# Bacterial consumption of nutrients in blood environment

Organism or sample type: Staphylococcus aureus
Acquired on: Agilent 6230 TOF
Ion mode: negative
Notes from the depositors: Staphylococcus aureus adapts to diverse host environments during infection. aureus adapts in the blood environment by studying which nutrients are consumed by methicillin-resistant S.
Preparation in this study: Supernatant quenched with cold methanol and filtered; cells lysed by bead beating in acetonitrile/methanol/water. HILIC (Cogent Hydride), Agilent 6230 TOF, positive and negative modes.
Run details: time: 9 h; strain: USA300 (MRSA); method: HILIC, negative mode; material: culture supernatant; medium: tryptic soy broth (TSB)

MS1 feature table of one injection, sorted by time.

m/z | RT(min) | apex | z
296.056 | 0.30 | 6.2e3 | -
217.035 | 0.30 | 5.3e3 | -
239.087 | 0.32 | 6.2e3 | -
286.916 | 0.44 | 5.9e3 | -
330.755 | 0.55 | 5.3e3 | -
194.908 | 0.57 | 5.3e3 | -
286.913 | 0.62 | 5.6e3 | -
239.084 | 0.62 | 5.4e3 | -
1037.982 | 0.70 | 6.9e3 | -
377.070 | 0.74 | 4.1e4 | 1
201.021 | 0.75 | 4.3e4 | -
231.030 | 0.75 | 4.3e4 | -
293.047 | 0.75 | 4.0e4 | 1
253.016 | 0.75 | 3.7e4 | -
309.043 | 0.75 | 3.3e4 | -
331.104 | 0.75 | 2.8e4 | -
363.037 | 0.75 | 2.3e4 | -
291.068 | 0.75 | 2.1e4 | -
277.019 | 0.75 | 1.8e4 | -
245.010 | 0.75 | 1.8e4 | -
114.933 | 0.75 | 1.4e4 | -
154.976 | 0.75 | 1.3e4 | -
215.035 | 0.75 | 1.3e4 | -
1124.005 | 0.75 | 8.3e3 | -
243.067 | 0.75 | 8.0e3 | -
1138.017 | 0.75 | 7.2e3 | -
184.957 | 0.77 | 4.7e4 | -
1108.008 | 0.77 | 3.9e4 | 1
518.090 | 0.77 | 3.9e4 | 1
224.802 | 0.77 | 3.7e4 | -
226.802 | 0.77 | 3.0e4 | -
158.924 | 0.77 | 2.8e4 | -
172.990 | 0.77 | 2.7e4 | -
1158.986 | 0.77 | 2.6e4 | 1
216.929 | 0.77 | 2.6e4 | -
336.949 | 0.77 | 1.6e4 | -
298.041 | 0.77 | 1.6e4 | -
252.947 | 0.77 | 1.6e4 | -
192.962 | 0.77 | 1.5e4 | -
212.001 | 0.77 | 1.5e4 | -
261.009 | 0.77 | 1.3e4 | -
349.025 | 0.77 | 1.2e4 | -
383.057 | 0.77 | 1.2e4 | -
503.037 | 0.77 | 1.1e4 | -
449.067 | 0.77 | 1.1e4 | -
184.910 | 0.77 | 1.0e4 | -
286.996 | 0.77 | 9.4e3 | -
300.919 | 0.77 | 9.4e3 | -
663.478 | 0.77 | 9.3e3 | -
463.083 | 0.77 | 7.0e3 | -
254.963 | 0.79 | 3.6e4 | -
79.957 | 0.79 | 2.3e4 | -
276.893 | 0.79 | 1.8e4 | -
349.874 | 0.79 | 1.6e4 | -
550.116 | 0.79 | 1.5e4 | -
415.082 | 0.79 | 1.2e4 | -
235.986 | 0.79 | 8.3e3 | -
384.060 | 0.79 | 8.2e3 | -
182.013 | 0.79 | 7.3e3 | -
637.147 | 0.80 | 3.7e4 | 1
286.004 | 0.80 | 2.1e4 | -
84.951 | 0.80 | 1.4e4 | -
305.961 | 0.80 | 1.3e4 | -
401.034 | 0.80 | 1.3e4 | -
421.933 | 0.80 | 8.0e3 | -
458.066 | 0.80 | 7.7e3 | -
627.107 | 0.80 | 7.1e3 | -
286.935 | 0.80 | 6.9e3 | -
219.990 | 0.80 | 6.2e3 | -
172.939 | 0.80 | 5.6e3 | -
424.084 | 0.82 | 2.6e4 | 1
153.018 | 0.82 | 2.6e4 | -
289.947 | 0.82 | 2.5e4 | -
200.953 | 0.82 | 2.3e4 | -
409.976 | 0.82 | 2.2e4 | 1
214.968 | 0.82 | 1.8e4 | -
300.012 | 0.82 | 1.7e4 | -
329.013 | 0.82 | 1.7e4 | -
387.021 | 0.82 | 1.5e4 | 1
171.008 | 0.82 | 1.5e4 | -
357.006 | 0.82 | 1.5e4 | -
341.028 | 0.82 | 1.1e4 | -
290.068 | 0.82 | 9.5e3 | -
442.047 | 0.82 | 7.9e3 | -
216.791 | 0.82 | 6.5e3 | -
797.248 | 0.82 | 5.6e3 | -
395.964 | 0.82 | 5.3e3 | -
243.757 | 0.84 | 3.2e4 | -
480.959 | 0.84 | 2.6e4 | -
232.976 | 0.84 | 2.2e4 | -
303.885 | 0.84 | 2.2e4 | -
239.759 | 0.84 | 2.1e4 | -
255.994 | 0.84 | 1.5e4 | -
445.733 | 0.84 | 1.2e4 | -
245.756 | 0.84 | 1.2e4 | -
143.912 | 0.84 | 8.2e3 | -
285.706 | 0.84 | 7.6e3 | -
378.920 | 0.84 | 7.1e3 | -
1101.838 | 0.84 | 7.0e3 | -
665.143 | 0.84 | 6.9e3 | -
445.895 | 0.84 | 6.5e3 | -
194.909 | 0.84 | 6.3e3 | -
261.728 | 0.84 | 6.1e3 | -
200.814 | 0.84 | 5.9e3 | -
287.704 | 0.84 | 5.6e3 | -
443.735 | 0.84 | 5.6e3 | -
389.034 | 0.84 | 5.4e3 | -
220.767 | 0.85 | 4.6e4 | -
241.757 | 0.85 | 4.3e4 | -
229.962 | 0.85 | 2.9e4 | -
243.976 | 0.85 | 1.6e4 | -
263.068 | 0.85 | 1.5e4 | -
410.067 | 0.85 | 1.2e4 | -
360.006 | 0.85 | 1.0e4 | -
359.018 | 0.85 | 8.5e3 | -
284.988 | 0.85 | 8.5e3 | -
401.785 | 0.85 | 8.4e3 | -
314.999 | 0.85 | 8.3e3 | -
373.033 | 0.85 | 8.3e3 | -
539.110 | 0.85 | 8.2e3 | -
355.969 | 0.85 | 8.0e3 | -
154.975 | 0.85 | 7.7e3 | -
440.045 | 0.85 | 7.5e3 | -
182.828 | 0.85 | 6.6e3 | -
176.984 | 0.85 | 6.2e3 | -
389.039 | 0.85 | 5.2e3 | -
259.967 | 0.87 | 4.4e4 | -
357.077 | 0.87 | 3.8e4 | -
287.985 | 0.87 | 3.1e4 | -
279.018 | 0.87 | 2.3e4 | -
398.033 | 0.87 | 2.0e4 | 1
194.995 | 0.87 | 2.0e4 | -
242.982 | 0.87 | 1.9e4 | -
525.131 | 0.87 | 1.9e4 | 1
344.011 | 0.87 | 1.3e4 | 1
382.037 | 0.87 | 1.2e4 | -
329.993 | 0.87 | 9.5e3 | -
237.010 | 0.87 | 8.7e3 | -
430.057 | 0.87 | 8.3e3 | -
1099.837 | 0.87 | 8.0e3 | -
222.990 | 0.87 | 6.6e3 | -
192.910 | 0.87 | 6.4e3 | -
164.985 | 0.87 | 5.9e3 | -
198.815 | 0.87 | 5.9e3 | -
999.920 | 0.89 | 2.7e4 | 1
332.009 | 0.89 | 2.3e4 | -
180.981 | 0.89 | 2.1e4 | -
301.887 | 0.89 | 2.1e4 | -
317.995 | 0.89 | 8.7e3 | -
218.788 | 0.89 | 8.2e3 | -
182.994 | 0.89 | 8.0e3 | -
226.760 | 0.92 | 1.8e4 | -
303.680 | 0.92 | 1.4e4 | -
257.732 | 0.94 | 1.8e4 | -
301.681 | 0.94 | 1.0e4 | -
309.988 | 0.94 | 7.9e3 | -
305.679 | 0.94 | 7.6e3 | -
255.735 | 0.94 | 7.2e3 | -
272.933 | 0.95 | 2.1e4 | -
259.730 | 0.95 | 1.6e4 | -
308.909 | 0.95 | 1.2e4 | 1
249.963 | 0.95 | 1.1e4 | -
412.001 | 0.95 | 7.6e3 | -
213.783 | 0.97 | 2.2e4 | -
266.739 | 0.97 | 6.5e3 | -
217.779 | 0.97 | 5.9e3 | -
369.007 | 0.99 | 1.9e4 | -
402.996 | 0.99 | 8.3e3 | -
423.325 | 1.00 | 2.2e4 | 1
215.780 | 1.00 | 1.6e4 | -
264.950 | 1.00 | 1.1e4 | -
381.009 | 1.00 | 6.6e3 | -
207.811 | 1.02 | 4.0e4 | -
211.802 | 1.02 | 3.4e4 | -
181.014 | 1.02 | 2.3e4 | -
96.969 | 1.02 | 2.2e4 | -
257.131 | 1.02 | 1.8e4 | -
170.847 | 1.02 | 1.0e4 | -
225.006 | 1.02 | 9.6e3 | -
388.155 | 1.02 | 9.5e3 | -
71.014 | 1.02 | 8.7e3 | -
191.002 | 1.02 | 7.7e3 | -
295.049 | 1.02 | 7.7e3 | -
208.998 | 1.02 | 6.9e3 | -
116.006 | 1.02 | 6.0e3 | -
331.063 | 1.02 | 5.5e3 | -
395.008 | 1.02 | 5.4e3 | -
210.807 | 1.02 | 5.3e3 | -
210.076 | 1.04 | 3.7e4 | -
354.182 | 1.04 | 2.5e4 | -
173.840 | 1.04 | 2.3e4 | -
175.838 | 1.04 | 2.0e4 | -
189.037 | 1.04 | 1.9e4 | -
230.968 | 1.04 | 9.8e3 | -
98.966 | 1.04 | 7.5e3 | -
495.301 | 1.04 | 6.0e3 | -
410.219 | 1.05 | 4.5e4 | -
169.833 | 1.05 | 4.2e4 | -
292.166 | 1.05 | 4.1e4 | -
167.835 | 1.05 | 2.6e4 | -
